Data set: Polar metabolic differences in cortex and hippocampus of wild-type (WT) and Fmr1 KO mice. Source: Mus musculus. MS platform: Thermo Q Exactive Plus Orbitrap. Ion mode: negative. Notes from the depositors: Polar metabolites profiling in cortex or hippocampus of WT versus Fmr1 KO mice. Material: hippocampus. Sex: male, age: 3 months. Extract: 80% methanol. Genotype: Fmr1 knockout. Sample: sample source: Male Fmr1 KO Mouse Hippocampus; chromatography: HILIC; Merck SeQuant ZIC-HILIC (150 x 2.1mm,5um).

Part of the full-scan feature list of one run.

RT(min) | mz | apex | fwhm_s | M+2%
2.14 | 119.024 | 4.8e4 | 9 | -
2.14 | 183.067 | 4.6e4 | 9 | -
2.14 | 213.089 | 4.4e4 | 10 | -
2.14 | 201.077 | 4.2e4 | 10 | -
2.14 | 164.046 | 3.8e4 | 7 | -
2.14 | 96.008 | 3.7e4 | 15 | -
2.14 | 97.039 | 3.3e4 | 9 | -
2.14 | 133.059 | 3.2e4 | 7 | -
2.14 | 108.038 | 3.2e4 | 6 | -
2.17 | 728.153 | 8.6e4 | 9 | -
2.19 | 120.900 | 1.3e5 | 17 | -
2.19 | 255.228 | 4.9e4 | 7 | -
2.19 | 903.465 | 4.7e4 | 33 | -
2.19 | 135.044 | 4.5e4 | 25 | -
2.19 | 820.572 | 4.1e4 | 22 | -
2.22 | 94.992 | 3.5e4 | 19 | -
2.24 | 229.941 | 4.3e4 | 11 | -
2.24 | 140.071 | 3.4e4 | 32 | -
2.27 | 162.957 | 3.7e4 | 29 | -
2.27 | 174.022 | 3.5e4 | 17 | -
2.29 | 220.064 | 7.0e4 | 24 | -
2.29 | 96.968 | 3.8e4 | 28 | -
2.31 | 929.474 | 3.5e4 | 15 | -
2.34 | 90.008 | 1.9e5 | 6 | -
2.34 | 131.070 | 9.6e4 | 39 | -
2.34 | 138.019 | 8.8e4 | 23 | -
2.36 | 134.006 | 1.6e5 | 26 | -
2.36 | 199.006 | 1.1e5 | 20 | -
2.36 | 196.010 | 9.5e4 | 20 | -
2.39 | 928.471 | 6.2e4 | 44 | -
2.39 | 137.023 | 3.7e4 | 20 | -
2.39 | 136.996 | 3.5e4 | 120 | -
2.39 | 925.979 | 3.5e4 | 13 | -
2.41 | 135.944 | 4.4e4 | 51 | -
2.44 | 105.044 | 1.8e5 | 4 | -
2.44 | 150.066 | 1.6e5 | 12 | -
2.44 | 200.093 | 4.9e4 | 6 | -
2.44 | 103.058 | 3.7e4 | 39 | -
2.44 | 215.093 | 3.2e4 | 12 | -
2.46 | 91.029 | 2.9e5 | 7 | -
2.46 | 928.973 | 6.2e4 | 33 | -
2.46 | 74.989 | 3.6e4 | 57 | -
2.48 | 180.033 | 1.7e5 | 26 | -
2.48 | 108.055 | 6.6e4 | 17 | -
2.48 | 151.039 | 3.6e4 | 31 | -
2.51 | 190.054 | 2.3e5 | 54 | -
2.51 | 255.228 | 4.5e4 | 7 | -
2.53 | 164.082 | 4.1e4 | 17 | -
2.56 | 91.029 | 2.3e5 | 6 | -
2.56 | 131.035 | 1.9e5 | 17 | -
2.56 | 123.055 | 1.5e5 | 19 | -
2.56 | 189.077 | 8.4e4 | 19 | -
2.56 | 190.073 | 6.0e4 | 6 | -
2.56 | 213.089 | 5.8e4 | 17 | -
2.56 | 116.024 | 5.3e4 | 16 | -
2.56 | 119.060 | 4.9e4 | 19 | -
2.56 | 161.082 | 4.5e4 | 16 | -
2.56 | 191.093 | 4.4e4 | 6 | -
2.56 | 156.056 | 4.3e4 | 9 | -
2.56 | 200.093 | 4.1e4 | 9 | -
2.56 | 196.062 | 3.5e4 | 7 | -
2.56 | 162.078 | 3.4e4 | 9 | -
2.56 | 150.030 | 3.3e4 | 6 | -
2.56 | 174.078 | 3.2e4 | 10 | -
2.56 | 200.057 | 3.2e4 | 6 | -
2.56 | 214.073 | 3.2e4 | 9 | -
2.58 | 158.046 | 4.6e4 | 9 | -
2.61 | 143.107 | 3.1e5 | 19 | -
2.61 | 255.222 | 3.4e4 | 65 | -
2.61 | 772.936 | 3.2e4 | 10 | -
2.63 | 153.991 | 6.3e4 | 114 | -
2.70 | 125.034 | 2.9e5 | 10 | -
2.73 | 78.744 | 4.9e4 | 12 | -
2.75 | 78.707 | 4.9e4 | 9 | -
2.77 | 131.035 | 3.3e5 | 7 | -
2.77 | 82.028 | 2.3e5 | 28 | -
2.77 | 149.046 | 1.2e5 | 7 | -
2.77 | 210.078 | 8.9e4 | 7 | -
2.77 | 183.067 | 8.4e4 | 6 | -
2.77 | 134.046 | 8.3e4 | 13 | -
2.77 | 216.089 | 7.6e4 | 6 | -
2.77 | 190.073 | 7.0e4 | 7 | -
2.77 | 214.073 | 5.8e4 | 6 | -
2.77 | 174.078 | 5.6e4 | 6 | -
2.77 | 164.046 | 5.5e4 | 9 | -
2.77 | 158.081 | 4.8e4 | 65 | -
2.77 | 200.057 | 4.6e4 | 6 | -
2.77 | 204.088 | 4.1e4 | 6 | -
2.80 | 202.073 | 1.1e5 | 7 | -
2.80 | 225.089 | 9.7e4 | 7 | -
2.80 | 156.056 | 8.7e4 | 6 | -
2.80 | 116.024 | 8.5e4 | 6 | -
2.80 | 201.077 | 7.9e4 | 7 | -
2.80 | 228.089 | 6.6e4 | 6 | -
2.80 | 196.062 | 6.4e4 | 6 | -
2.80 | 239.105 | 5.7e4 | 7 | -
2.80 | 243.100 | 5.4e4 | 4 | -
2.80 | 162.078 | 5.0e4 | 6 | -
2.80 | 146.054 | 4.6e4 | 6 | -
2.80 | 139.050 | 4.0e4 | 7 | -
2.82 | 101.059 | 2.1e5 | 42 | -
2.82 | 182.988 | 6.1e4 | 87 | -
2.82 | 124.039 | 3.4e4 | 13 | -
2.87 | 78.707 | 4.5e4 | 11 | -
2.89 | 143.107 | 2.7e5 | 7 | -
2.92 | 91.029 | 2.7e5 | 7 | -
2.92 | 819.720 | 5.3e4 | 17 | -
2.92 | 170.081 | 3.2e4 | 30 | -
2.94 | 100.945 | 2.3e5 | 12 | -
2.94 | 614.286 | 1.5e5 | 16 | -
2.94 | 621.294 | 4.8e4 | 9 | -
2.94 | 255.100 | 3.8e4 | 3 | -
2.94 | 621.545 | 3.7e4 | 16 | -
2.97 | 819.385 | 5.2e4 | 11 | -
2.97 | 162.957 | 3.6e4 | 22 | -
2.99 | 614.537 | 1.6e5 | 14 | -
3.01 | 133.086 | 7.3e4 | 20 | -
3.01 | 179.071 | 3.5e4 | 20 | -
3.01 | 263.065 | 3.3e4 | 20 | -
3.04 | 143.107 | 2.9e5 | 16 | -
3.04 | 241.083 | 1.8e5 | 26 | -
3.04 | 277.060 | 5.1e4 | 17 | -
3.04 | 199.133 | 3.3e4 | 109 | -
3.06 | 213.143 | 3.7e4 | 97 | -
3.06 | 304.079 | 3.6e4 | 16 | -
3.06 | 204.913 | 3.6e4 | 54 | -
3.09 | 126.038 | 3.7e4 | 30 | -
3.11 | 90.008 | 3.3e5 | 100 | -
3.11 | 150.066 | 3.3e5 | 13 | -
3.11 | 163.062 | 3.1e5 | 6 | -
3.11 | 82.028 | 3.0e5 | 32 | -
3.11 | 147.067 | 2.6e5 | 6 | -
3.11 | 186.078 | 2.5e5 | 7 | -
3.11 | 107.024 | 2.4e5 | 6 | -
3.11 | 175.062 | 2.3e5 | 6 | -
3.11 | 122.035 | 2.3e5 | 7 | -
3.11 | 198.078 | 2.3e5 | 6 | -
3.11 | 162.066 | 2.2e5 | 7 | -
3.11 | 144.056 | 2.2e5 | 13 | -
3.11 | 189.077 | 2.1e5 | 6 | -
3.11 | 172.062 | 2.1e5 | 6 | -
3.11 | 177.077 | 1.9e5 | 6 | -
3.11 | 110.035 | 1.7e5 | 6 | -
3.11 | 173.046 | 1.6e5 | 6 | -
3.11 | 210.078 | 1.5e5 | 6 | -
3.11 | 187.062 | 1.5e5 | 6 | -
3.11 | 93.008 | 1.4e5 | 6 | -
3.11 | 202.073 | 1.3e5 | 6 | -
3.11 | 95.024 | 1.3e5 | 6 | -
3.11 | 158.046 | 1.2e5 | 6 | -
3.11 | 190.073 | 1.2e5 | 6 | -
3.11 | 96.055 | 1.2e5 | 6 | -
3.11 | 216.089 | 1.2e5 | 7 | -
3.11 | 133.040 | 1.2e5 | 13 | -
3.11 | 161.046 | 1.2e5 | 6 | -
3.11 | 213.089 | 1.1e5 | 14 | -
3.11 | 116.024 | 1.1e5 | 7 | -
3.11 | 225.089 | 1.1e5 | 3 | -
3.11 | 201.077 | 1.1e5 | 6 | -
3.11 | 134.071 | 1.1e5 | 7 | -
3.11 | 135.055 | 1.0e5 | 6 | -
3.11 | 119.024 | 1.0e5 | 14 | -
3.11 | 156.056 | 9.8e4 | 6 | -
3.11 | 214.073 | 9.3e4 | 6 | -
3.11 | 174.078 | 9.3e4 | 6 | -
3.11 | 165.077 | 8.9e4 | 13 | -
3.11 | 212.094 | 8.6e4 | 29 | -
3.11 | 164.046 | 8.5e4 | 13 | -
3.11 | 174.066 | 8.3e4 | 6 | -
3.11 | 123.019 | 8.2e4 | 6 | -
3.11 | 228.089 | 8.1e4 | 3 | -
3.11 | 203.093 | 8.0e4 | 13 | -
3.11 | 135.066 | 8.0e4 | 6 | -
3.11 | 158.071 | 7.8e4 | 22 | -
3.11 | 147.030 | 7.7e4 | 4 | -
3.11 | 150.030 | 7.6e4 | 6 | -
3.11 | 142.040 | 7.5e4 | 6 | -
3.11 | 191.057 | 7.5e4 | 35 | -
3.11 | 191.093 | 7.5e4 | 7 | -
3.11 | 151.050 | 7.2e4 | 51 | -
3.11 | 188.092 | 7.0e4 | 59 | -
3.11 | 204.088 | 6.6e4 | 6 | -
3.11 | 138.030 | 6.5e4 | 6 | -
3.11 | 135.030 | 6.5e4 | 4 | -
3.11 | 117.018 | 6.4e4 | 30 | -
3.11 | 160.062 | 6.2e4 | 6 | -
3.11 | 196.062 | 6.1e4 | 16 | -
3.11 | 211.073 | 5.7e4 | 6 | -
3.11 | 188.057 | 5.7e4 | 19 | -
3.11 | 148.062 | 5.7e4 | 6 | -
3.11 | 243.100 | 5.6e4 | 3 | -
3.11 | 162.078 | 5.3e4 | 14 | -
3.11 | 139.050 | 5.3e4 | 9 | -
3.11 | 127.050 | 5.2e4 | 33 | -
3.11 | 193.072 | 5.2e4 | 4 | -
3.11 | 143.035 | 5.2e4 | 6 | -
3.11 | 230.105 | 5.1e4 | 4 | -
3.11 | 110.023 | 5.1e4 | 30 | -
3.11 | 226.073 | 4.9e4 | 4 | -
3.11 | 227.104 | 4.8e4 | 6 | -
